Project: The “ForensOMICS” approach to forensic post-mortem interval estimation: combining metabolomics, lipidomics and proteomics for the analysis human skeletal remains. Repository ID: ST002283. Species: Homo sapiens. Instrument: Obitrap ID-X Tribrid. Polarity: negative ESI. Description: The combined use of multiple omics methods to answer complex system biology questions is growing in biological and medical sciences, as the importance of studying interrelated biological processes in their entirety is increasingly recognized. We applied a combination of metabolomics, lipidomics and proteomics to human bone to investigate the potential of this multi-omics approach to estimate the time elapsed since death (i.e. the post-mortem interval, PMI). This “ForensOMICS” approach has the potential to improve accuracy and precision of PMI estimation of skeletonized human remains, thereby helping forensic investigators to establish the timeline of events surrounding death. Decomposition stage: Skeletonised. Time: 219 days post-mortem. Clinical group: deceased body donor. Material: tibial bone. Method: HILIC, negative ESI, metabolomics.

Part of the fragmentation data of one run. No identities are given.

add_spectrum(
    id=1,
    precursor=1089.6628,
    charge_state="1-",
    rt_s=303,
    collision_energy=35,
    mz=[111.079, 121.052, 147.001, 147.140, 159.037, 178.809, 281.703, 337.733, 360.662, 646.950, 1043.661],
    height=[0.105, 0.086, 0.111, 0.124, 0.107, 0.127, 0.127, 0.142, 0.137, 0.174, 1.000]
)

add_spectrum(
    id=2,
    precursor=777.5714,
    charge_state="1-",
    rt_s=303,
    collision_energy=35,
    mz=[116.071, 168.113, 185.165, 186.123, 336.325, 411.259, 474.403, 488.419, 492.415, 506.430, 508.477, 522.426, 536.440, 731.566],
    height=[0.030, 0.060, 0.026, 0.039, 0.028, 0.034, 0.049, 0.212, 0.048, 0.198, 0.027, 0.039, 0.063, 1.000]
)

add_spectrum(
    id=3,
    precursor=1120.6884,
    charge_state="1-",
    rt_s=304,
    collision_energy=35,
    mz=[120.974, 126.996, 127.099, 195.842, 318.787, 354.817, 478.949, 980.607, 1057.690],
    height=[0.165, 0.195, 0.211, 0.265, 0.283, 0.312, 0.325, 0.394, 1.000]
)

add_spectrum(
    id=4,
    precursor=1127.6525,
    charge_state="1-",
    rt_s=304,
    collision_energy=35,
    mz=[109.863, 124.159, 185.028, 216.956, 429.491, 449.179, 464.960, 467.232, 476.284, 957.985, 1047.645, 1091.675],
    height=[0.130, 0.202, 0.151, 0.168, 0.191, 0.232, 0.203, 0.201, 0.232, 0.229, 0.397, 1.000]
)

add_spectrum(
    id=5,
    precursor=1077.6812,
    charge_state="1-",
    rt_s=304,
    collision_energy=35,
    mz=[103.099, 106.064, 116.143, 184.864, 225.834, 381.313, 418.207, 424.513, 600.493, 685.913, 988.652, 1032.678],
    height=[0.023, 0.030, 0.032, 0.041, 0.037, 0.048, 0.051, 0.056, 0.050, 0.049, 0.396, 1.000]
)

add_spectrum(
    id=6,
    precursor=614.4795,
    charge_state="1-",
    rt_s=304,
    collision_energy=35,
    mz=[79.957, 92.115, 113.052, 158.000, 204.136, 204.786, 207.983, 427.346, 614.479],
    height=[0.037, 0.017, 0.019, 0.020, 0.016, 0.018, 0.017, 0.018, 1.000]
)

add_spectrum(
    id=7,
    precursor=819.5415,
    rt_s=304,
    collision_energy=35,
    mz=[112.985, 242.828, 254.831, 320.918, 435.707, 455.959],
    height=[1.000, 0.469, 0.449, 0.419, 0.519, 0.450]
)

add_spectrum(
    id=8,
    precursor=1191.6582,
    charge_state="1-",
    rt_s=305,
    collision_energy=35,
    mz=[115.007, 115.920, 128.987, 158.975, 173.104, 192.178, 256.230, 304.293, 407.409, 448.728, 974.337, 1006.316],
    height=[0.171, 0.520, 0.186, 1.000, 0.222, 0.245, 0.260, 0.242, 0.248, 0.282, 0.305, 0.346]
)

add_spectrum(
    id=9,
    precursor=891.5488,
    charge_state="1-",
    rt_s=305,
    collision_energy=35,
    mz=[100.933, 108.065, 115.920, 115.924, 158.975, 206.209, 210.932, 228.246, 376.787, 434.000, 599.120, 634.349, 782.780, 797.249],
    height=[0.833, 0.057, 0.440, 0.068, 1.000, 0.078, 0.078, 0.083, 0.095, 0.104, 0.099, 0.089, 0.112, 0.145]
)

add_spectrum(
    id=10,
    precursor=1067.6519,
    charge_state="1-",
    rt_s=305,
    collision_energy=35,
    mz=[399.104, 418.207, 432.223, 454.888, 467.226, 536.249, 655.017, 677.323, 969.636, 987.648, 1001.662, 1013.668, 1031.675, 1067.651],
    height=[0.029, 0.074, 0.049, 0.037, 0.031, 0.092, 0.028, 0.045, 0.039, 0.435, 0.033, 0.033, 1.000, 0.069]
)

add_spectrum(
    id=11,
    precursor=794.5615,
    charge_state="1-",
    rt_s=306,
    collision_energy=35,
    mz=[178.988, 208.000, 249.740, 563.073, 676.352, 677.032, 731.567, 762.558, 794.561],
    height=[0.304, 0.286, 0.393, 0.372, 0.351, 0.373, 0.460, 0.369, 1.000]
)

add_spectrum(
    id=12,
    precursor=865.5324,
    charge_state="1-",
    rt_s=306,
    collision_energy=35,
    mz=[100.933, 115.920, 158.974, 159.974, 271.889, 291.957, 355.208, 418.170, 474.177, 580.286, 596.901, 702.329, 767.751, 857.840],
    height=[0.805, 0.455, 1.000, 0.253, 0.165, 0.167, 0.203, 0.189, 0.216, 0.268, 0.194, 0.179, 0.179, 0.182]
)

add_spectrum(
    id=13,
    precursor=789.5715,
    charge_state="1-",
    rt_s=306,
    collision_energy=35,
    mz=[124.111, 127.899, 132.978, 149.103, 169.878, 333.206, 401.931, 462.403, 480.414, 502.896, 533.450, 590.595, 705.550, 744.569],
    height=[0.177, 0.127, 0.122, 0.137, 0.129, 0.174, 0.209, 0.423, 0.226, 0.163, 0.211, 0.201, 1.000, 0.799]
)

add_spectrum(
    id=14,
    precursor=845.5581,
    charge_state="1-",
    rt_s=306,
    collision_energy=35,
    mz=[100.933, 112.985, 124.149, 125.869, 130.017, 130.877, 133.876, 134.874, 166.091, 217.069, 403.421, 698.133, 731.565, 787.090],
    height=[0.074, 1.000, 0.049, 0.061, 0.057, 0.055, 0.056, 0.056, 0.074, 0.072, 0.082, 0.088, 0.143, 0.107]
)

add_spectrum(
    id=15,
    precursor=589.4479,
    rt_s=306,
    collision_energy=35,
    mz=[112.985, 192.772, 241.216, 248.959, 255.232, 258.087, 294.256, 316.946, 333.209, 347.224, 386.028, 589.448],
    height=[0.350, 0.063, 0.771, 0.281, 0.312, 0.063, 0.068, 0.138, 0.083, 0.177, 0.062, 1.000]
)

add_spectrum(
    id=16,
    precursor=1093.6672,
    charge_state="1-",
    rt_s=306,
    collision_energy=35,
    mz=[124.054, 238.123, 276.170, 418.207, 536.249, 550.263, 567.140, 649.331, 691.348, 735.370, 908.417, 1013.664, 1057.690, 1093.680],
    height=[0.058, 0.052, 0.057, 0.099, 0.068, 0.083, 0.056, 0.073, 0.076, 0.063, 0.055, 0.411, 1.000, 0.056]
)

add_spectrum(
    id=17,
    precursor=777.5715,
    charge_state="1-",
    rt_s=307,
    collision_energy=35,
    mz=[116.071, 168.113, 185.164, 186.123, 229.154, 298.248, 336.325, 405.345, 411.259, 474.404, 488.419, 506.430, 536.440, 731.565],
    height=[0.039, 0.051, 0.016, 0.039, 0.015, 0.019, 0.024, 0.027, 0.062, 0.012, 0.299, 0.287, 0.129, 1.000]
)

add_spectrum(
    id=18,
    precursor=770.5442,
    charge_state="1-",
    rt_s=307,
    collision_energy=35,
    mz=[159.877, 244.218, 251.754, 259.814, 290.324, 488.420, 489.423, 506.429, 507.435, 732.569, 734.576, 770.547],
    height=[0.066, 0.077, 0.078, 0.084, 0.086, 0.154, 0.237, 0.101, 0.251, 1.000, 0.094, 0.870]
)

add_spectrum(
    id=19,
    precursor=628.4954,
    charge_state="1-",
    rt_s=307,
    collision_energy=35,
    mz=[112.967, 167.139, 205.882, 359.224, 628.495],
    height=[0.018, 0.019, 0.020, 0.033, 1.000]
)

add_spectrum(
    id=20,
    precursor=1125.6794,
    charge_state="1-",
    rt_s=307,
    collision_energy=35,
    mz=[167.967, 174.072, 182.917, 291.878, 302.969, 326.804, 396.676, 643.493, 775.310, 1033.662, 1047.647, 1081.681, 1091.673, 1104.334],
    height=[0.160, 0.172, 0.170, 0.184, 0.183, 0.171, 0.164, 0.229, 0.188, 0.227, 0.274, 0.662, 1.000, 0.223]
)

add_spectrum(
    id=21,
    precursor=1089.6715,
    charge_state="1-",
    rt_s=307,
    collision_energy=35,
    mz=[109.040, 109.892, 112.948, 116.849, 124.010, 163.140, 203.129, 355.377, 402.109, 589.505, 1043.664],
    height=[0.127, 0.139, 0.133, 0.188, 0.157, 0.224, 0.235, 0.242, 0.247, 0.260, 1.000]
)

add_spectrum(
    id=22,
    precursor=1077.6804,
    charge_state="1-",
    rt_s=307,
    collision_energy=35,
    mz=[127.021, 132.978, 136.051, 175.942, 177.146, 228.134, 280.047, 321.027, 536.248, 910.923, 987.650, 1031.675],
    height=[0.047, 0.051, 0.045, 0.060, 0.061, 0.065, 0.066, 0.077, 0.080, 0.078, 0.345, 1.000]
)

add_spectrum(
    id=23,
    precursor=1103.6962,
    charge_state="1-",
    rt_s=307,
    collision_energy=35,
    mz=[106.865, 112.128, 126.118, 168.858, 251.084, 275.907, 418.208, 691.340, 907.607, 1013.664, 1044.918, 1057.690],
    height=[0.042, 0.044, 0.047, 0.061, 0.059, 0.078, 0.092, 0.124, 0.071, 0.471, 0.078, 1.000]
)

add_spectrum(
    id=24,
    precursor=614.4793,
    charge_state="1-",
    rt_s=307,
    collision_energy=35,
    mz=[79.957, 129.835, 244.966, 368.857, 413.044, 498.051, 614.480],
    height=[0.040, 0.016, 0.017, 0.017, 0.020, 0.021, 1.000]
)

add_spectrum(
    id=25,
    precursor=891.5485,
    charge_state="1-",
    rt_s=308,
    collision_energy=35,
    mz=[99.925, 100.933, 103.991, 104.896, 115.920, 157.902, 158.975, 179.185, 293.297, 352.353],
    height=[0.057, 0.852, 0.018, 0.017, 0.430, 0.023, 1.000, 0.026, 0.031, 0.040]
)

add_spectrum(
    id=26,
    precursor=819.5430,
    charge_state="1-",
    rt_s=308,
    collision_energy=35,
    mz=[112.985, 125.838, 186.024, 192.082, 464.875, 583.428, 652.754],
    height=[1.000, 0.156, 0.210, 0.198, 0.235, 0.243, 0.230]
)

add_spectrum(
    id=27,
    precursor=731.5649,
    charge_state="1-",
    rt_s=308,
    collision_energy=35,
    mz=[100.934, 107.989, 151.161, 307.242, 347.942, 453.001, 462.284, 463.290, 553.341, 595.388, 685.440, 731.570],
    height=[0.444, 0.283, 0.260, 0.289, 0.282, 0.295, 0.356, 0.579, 1.000, 0.625, 0.915, 0.535]
)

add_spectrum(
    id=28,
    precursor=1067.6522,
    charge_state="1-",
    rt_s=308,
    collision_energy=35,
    mz=[103.049, 124.101, 134.882, 205.074, 329.987, 373.042, 375.092, 987.649, 1031.675],
    height=[0.045, 0.053, 0.056, 0.074, 0.071, 0.073, 0.064, 0.358, 1.000]
)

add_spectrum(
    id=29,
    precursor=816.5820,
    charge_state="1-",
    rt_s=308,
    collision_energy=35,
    mz=[116.071, 158.839, 168.113, 176.006, 224.156, 378.781, 411.260, 488.420, 506.430, 536.439, 594.317, 601.262, 653.387, 731.566],
    height=[0.039, 0.045, 0.068, 0.041, 0.049, 0.043, 0.059, 0.365, 0.324, 0.151, 0.052, 0.049, 0.048, 1.000]
)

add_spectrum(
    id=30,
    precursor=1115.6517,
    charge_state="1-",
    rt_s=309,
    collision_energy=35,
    mz=[120.079, 223.989, 244.060, 298.019, 314.023, 334.106, 391.728, 740.346, 745.192, 1036.651, 1080.679],
    height=[0.037, 0.044, 0.046, 0.052, 0.054, 0.046, 0.051, 0.080, 0.055, 0.298, 1.000]
)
